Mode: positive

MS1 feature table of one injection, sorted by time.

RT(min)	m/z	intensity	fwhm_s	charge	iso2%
17.69	1149.806	3.6e1	5	-	-
17.69	659.621	3.1e1	9	-	-
17.69	1280.718	2.7e1	6	-	-
17.69	561.518	2.4e1	5	-	-
17.69	556.571	2.4e1	4	-	-
17.69	940.792	2.0e1	6	-	-
17.70	623.626	4.8e1	4	-	-
17.70	1221.756	3.8e1	6	1	-
17.70	694.681	3.6e1	4	-	-
17.70	1450.690	3.1e1	6	-	-
17.70	907.824	2.9e1	3	1	-
17.70	922.767	2.2e1	4	-	-
17.70	1111.780	2.0e1	3	-	-
17.70	1058.778	1.8e1	4	-	-
17.71	1221.737	4.5e1	6	1	-
17.71	637.629	4.1e1	9	-	-
17.71	670.618	3.9e1	6	-	-
17.71	1278.701	3.8e1	8	-	-
17.71	546.502	2.9e1	5	-	-
17.71	1045.767	2.8e1	7	-	-
17.71	1043.791	2.5e1	7	-	-
17.71	462.857	2.1e1	3	-	-
17.72	635.623	4.6e1	8	-	-
17.72	589.539	4.4e1	11	-	-
17.72	714.685	3.4e1	5	-	-
17.72	771.866	2.9e1	5	-	-
17.72	721.572	2.6e1	3	-	-
17.72	1113.763	2.4e1	8	-	-
17.72	1586.683	2.0e1	6	-	-
17.72	1385.697	1.8e1	4	-	-
17.72	1262.722	1.8e1	9	-	-
17.72	227.951	1.8e1	4	-	-
17.72	686.642	5.0e1	10	-	-
17.72	609.603	5.0e1	7	-	-
17.72	658.613	4.9e1	8	-	-
17.72	560.509	3.5e1	11	-	-
17.72	1414.652	2.8e1	6	-	-
17.72	1181.742	2.6e1	9	-	-
17.72	681.700	2.5e1	3	-	-
17.72	683.641	2.5e1	4	-	-
